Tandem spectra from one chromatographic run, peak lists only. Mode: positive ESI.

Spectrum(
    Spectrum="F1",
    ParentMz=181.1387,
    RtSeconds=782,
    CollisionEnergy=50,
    masses=np.array([61.0589,74.0784,121.0872,135.1142,164.1127,181.1388]),
    heights=np.array([33,100,19,10,4,14])
)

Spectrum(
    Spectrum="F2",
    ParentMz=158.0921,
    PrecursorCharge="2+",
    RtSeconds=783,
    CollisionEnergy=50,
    masses=np.array([52.0736,70.0650,87.5418,91.3926,112.0869,116.0707,156.1870,158.0923,224.5261,262.8027]),
    heights=np.array([8,64,6,7,45,10,6,100,7,7])
)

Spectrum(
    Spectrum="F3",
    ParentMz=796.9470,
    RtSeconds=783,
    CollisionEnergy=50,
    masses=np.array([93.9058,110.0714,124.0827,224.8160,307.1577,502.7947,658.5482]),
    heights=np.array([77,100,69,71,67,71,82])
)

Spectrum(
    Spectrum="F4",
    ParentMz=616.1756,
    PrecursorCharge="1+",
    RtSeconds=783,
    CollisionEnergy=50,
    masses=np.array([172.8530,209.9771,217.9727,483.1221,497.1448,498.1492,557.1624,616.1757]),
    heights=np.array([16,17,15,16,62,71,72,100])
)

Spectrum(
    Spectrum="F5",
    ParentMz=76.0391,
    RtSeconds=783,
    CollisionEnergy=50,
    masses=np.array([61.7176,70.8268,76.0393]),
    heights=np.array([45,42,100])
)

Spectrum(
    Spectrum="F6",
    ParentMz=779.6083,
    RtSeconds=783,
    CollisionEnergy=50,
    masses=np.array([431.0617,471.0167,499.6554,520.2933,524.9764,529.7132,533.3069,540.8681,561.0408,627.0221]),
    heights=np.array([73,74,67,82,90,100,79,87,75,83])
)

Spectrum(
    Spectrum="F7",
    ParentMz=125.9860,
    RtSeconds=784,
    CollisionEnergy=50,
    masses=np.array([49.5123,108.0443,120.2674]),
    heights=np.array([29,100,34])
)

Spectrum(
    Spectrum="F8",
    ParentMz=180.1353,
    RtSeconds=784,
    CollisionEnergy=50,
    masses=np.array([48.0169,61.0589,73.0753,74.0786,180.1375]),
    heights=np.array([26,71,100,66,31])
)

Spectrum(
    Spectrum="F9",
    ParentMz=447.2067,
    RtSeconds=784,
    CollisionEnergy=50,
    masses=np.array([153.1225,175.1179,298.3135,422.4406]),
    heights=np.array([85,100,73,92])
)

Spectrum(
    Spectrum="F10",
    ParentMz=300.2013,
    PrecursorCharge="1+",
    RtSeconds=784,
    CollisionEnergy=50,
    masses=np.array([62.7941,68.2878,89.0597,103.9792,162.1793]),
    heights=np.array([95,87,100,71,80])
)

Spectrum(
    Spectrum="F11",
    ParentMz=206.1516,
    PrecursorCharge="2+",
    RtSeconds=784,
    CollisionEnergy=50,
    masses=np.array([50.4960,62.7607,66.0685,87.3167,155.4196,179.6764,184.8024,206.1528,285.0557]),
    heights=np.array([27,26,25,24,22,23,22,100,24])
)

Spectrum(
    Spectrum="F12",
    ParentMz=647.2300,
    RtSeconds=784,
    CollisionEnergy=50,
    masses=np.array([70.0645,75.9897,81.0335,86.0963,116.1091,168.8790,184.0733,264.0998,296.6800,344.0659]),
    heights=np.array([28,30,65,30,26,33,99,33,28,100])
)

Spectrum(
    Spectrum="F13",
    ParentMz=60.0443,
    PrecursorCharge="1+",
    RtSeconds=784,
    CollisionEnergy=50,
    masses=np.array([42.0337,43.0178,60.0443]),
    heights=np.array([2,39,100])
)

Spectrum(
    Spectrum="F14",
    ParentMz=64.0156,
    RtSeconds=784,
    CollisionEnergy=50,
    masses=np.array([42.5331,43.0707,43.4497,44.3031,44.7202,48.0736,50.7109,51.5963,52.4496,52.5937,52.7872,55.2638,57.1725,58.6075,58.7119,61.3553,61.3728,61.9373,61.9629]),
    heights=np.array([98,84,92,96,87,82,96,86,91,100,90,99,92,98,95,90,88,76,85])
)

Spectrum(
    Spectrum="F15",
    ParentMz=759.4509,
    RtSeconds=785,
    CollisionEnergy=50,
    masses=np.array([84.0808,250.7540,480.1652,596.9037]),
    heights=np.array([100,76,77,88])
)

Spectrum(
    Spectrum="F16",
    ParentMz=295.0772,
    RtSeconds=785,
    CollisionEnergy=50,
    masses=np.array([63.5545,78.2922,83.1861,84.8453,86.9555,125.1782,179.0916,183.4976]),
    heights=np.array([82,88,67,71,81,73,100,80])
)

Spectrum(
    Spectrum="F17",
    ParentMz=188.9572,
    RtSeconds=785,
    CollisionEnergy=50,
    masses=np.array([61.1319,64.7298,88.8492,100.8918,106.9046,130.5439]),
    heights=np.array([37,47,37,39,100,45])
)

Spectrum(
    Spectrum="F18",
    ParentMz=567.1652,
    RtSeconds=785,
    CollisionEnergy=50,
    masses=np.array([107.0859,146.1131,307.3327,345.0172,555.1534]),
    heights=np.array([100,100,88,92,96])
)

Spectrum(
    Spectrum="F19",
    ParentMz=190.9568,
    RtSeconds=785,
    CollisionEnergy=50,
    masses=np.array([69.9165,86.7603,94.5924,108.9042]),
    heights=np.array([32,39,43,100])
)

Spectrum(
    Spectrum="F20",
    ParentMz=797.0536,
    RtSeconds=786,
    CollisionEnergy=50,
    masses=np.array([110.0715,366.2690,690.7326,746.8868]),
    heights=np.array([100,89,86,95])
)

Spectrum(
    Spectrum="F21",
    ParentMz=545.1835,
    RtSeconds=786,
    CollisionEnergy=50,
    masses=np.array([58.6164,61.3475,61.9192,62.8398,78.4916,228.4200,235.8722,257.4257,342.5084]),
    heights=np.array([82,85,73,83,69,100,81,77,78])
)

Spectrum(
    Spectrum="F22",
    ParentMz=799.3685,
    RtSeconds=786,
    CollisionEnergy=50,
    masses=np.array([110.0713,165.8085,167.8596,248.0964,274.8381]),
    heights=np.array([100,50,57,53,55])
)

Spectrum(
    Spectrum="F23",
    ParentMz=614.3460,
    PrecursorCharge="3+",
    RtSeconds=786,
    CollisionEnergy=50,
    masses=np.array([170.0292,185.1629,228.4147,312.6317,808.0829,966.3218]),
    heights=np.array([97,90,92,85,100,90])
)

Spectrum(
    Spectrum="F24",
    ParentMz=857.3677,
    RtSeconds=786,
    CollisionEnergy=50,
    masses=np.array([900.4175,3163.8601]),
    heights=np.array([95,100])
)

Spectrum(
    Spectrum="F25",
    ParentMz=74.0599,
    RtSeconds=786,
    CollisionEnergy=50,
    masses=np.array([46.0651,74.0601]),
    heights=np.array([100,7])
)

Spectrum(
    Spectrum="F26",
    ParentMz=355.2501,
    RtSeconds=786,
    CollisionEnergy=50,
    masses=np.array([60.0066,112.9058,195.1792,332.2316]),
    heights=np.array([87,100,88,93])
)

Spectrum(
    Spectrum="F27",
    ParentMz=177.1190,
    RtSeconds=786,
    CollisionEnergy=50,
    masses=np.array([60.0555,61.0590,70.0651,71.0685,72.0715,118.0751,157.0646]),
    heights=np.array([49,11,100,28,13,17,11])
)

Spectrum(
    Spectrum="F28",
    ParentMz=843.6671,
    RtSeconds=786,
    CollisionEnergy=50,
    masses=np.array([110.0711,124.8563,484.0895,622.3993]),
    heights=np.array([93,82,93,100])
)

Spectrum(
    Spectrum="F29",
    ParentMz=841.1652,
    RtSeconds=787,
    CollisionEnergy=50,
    masses=np.array([94.9528,110.0714,173.9137,485.6806,709.6733,729.4204]),
    heights=np.array([43,100,42,36,41,45])
)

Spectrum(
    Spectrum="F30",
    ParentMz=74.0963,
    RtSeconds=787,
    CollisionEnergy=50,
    masses=np.array([46.0650,74.0963]),
    heights=np.array([11,100])
)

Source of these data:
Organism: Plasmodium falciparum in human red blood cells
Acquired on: Thermo Orbitrap Exploris 240
Sample: health: infected; dose: 41 µM; strain: PfD7-GFP; time: 12 h; material: red blood cells; chromatography: HILIC; Atlantis Premier BEH Z-HILIC (100 x 2.1mm, 1.7um)
Project: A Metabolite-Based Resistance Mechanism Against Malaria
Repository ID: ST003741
